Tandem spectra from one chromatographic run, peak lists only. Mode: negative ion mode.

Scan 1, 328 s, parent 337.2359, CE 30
<mz_array>53.2893 75.5283 80.7080 82.4333 88.4230 101.2632 111.2575 112.6062 227.0839 255.2329 278.3653 281.3265</mz_array>
<intensity_array>18 17 21 17 16 17 17 16 18 100 18 18</intensity_array>

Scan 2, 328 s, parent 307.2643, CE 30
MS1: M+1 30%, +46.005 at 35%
<mz_array>65.4177 73.4813 84.8401 92.3193 177.7501 264.2572 307.2645</mz_array>
<intensity_array>22 19 19 17 17 24 100</intensity_array>

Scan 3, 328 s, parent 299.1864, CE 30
<mz_array>52.9457 59.0139 87.0088 99.0448 192.8923 210.9152 217.0036</mz_array>
<intensity_array>27 52 46 28 28 30 100</intensity_array>

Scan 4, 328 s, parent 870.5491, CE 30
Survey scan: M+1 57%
<mz_array>145.0798 255.2324 262.8884 295.2629 344.1087 568.9204 811.7192</mz_array>
<intensity_array>25 100 25 61 24 27 30</intensity_array>

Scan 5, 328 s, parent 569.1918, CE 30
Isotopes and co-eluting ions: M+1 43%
<mz_array>60.2669 66.5078 76.6320 89.5496 493.1392 509.1731</mz_array>
<intensity_array>26 20 25 20 100 30</intensity_array>

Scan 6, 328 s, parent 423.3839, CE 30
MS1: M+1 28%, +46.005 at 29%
<mz_array>61.9886 86.1137 115.1327 423.3874</mz_array>
<intensity_array>20 16 15 100</intensity_array>

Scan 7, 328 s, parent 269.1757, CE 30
<mz_array>269.1750 269.2182 269.2486 269.3226</mz_array>
<intensity_array>1 3 100 1</intensity_array>

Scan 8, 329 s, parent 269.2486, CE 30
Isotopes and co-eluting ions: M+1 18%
<mz_array>269.1725 269.1841 269.2186 269.2486 269.3244</mz_array>
<intensity_array>1 1 3 100 1</intensity_array>

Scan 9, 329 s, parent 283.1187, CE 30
<mz_array>282.2524 283.1894 283.1977 283.2643 283.3293 283.3468</mz_array>
<intensity_array>1 1 1 100 1 1</intensity_array>

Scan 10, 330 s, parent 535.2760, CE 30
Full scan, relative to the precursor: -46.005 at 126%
<mz_array>74.9462 99.0457 106.8986 206.8445</mz_array>
<intensity_array>80 100 90 81</intensity_array>

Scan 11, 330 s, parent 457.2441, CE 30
<mz_array>59.0139 89.0255 100.8942 102.0142 205.1582 396.4894</mz_array>
<intensity_array>100 33 32 39 39 40</intensity_array>

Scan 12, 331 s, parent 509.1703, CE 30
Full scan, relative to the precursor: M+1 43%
<mz_array>69.0998 113.0611 293.0717 425.0781 493.1396 509.1706</mz_array>
<intensity_array>10 9 17 32 100 19</intensity_array>

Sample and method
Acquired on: Thermo Orbitrap ID-X Tribrid
Run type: pooled QC
Method: negative mode lipidomics, C18
Sample: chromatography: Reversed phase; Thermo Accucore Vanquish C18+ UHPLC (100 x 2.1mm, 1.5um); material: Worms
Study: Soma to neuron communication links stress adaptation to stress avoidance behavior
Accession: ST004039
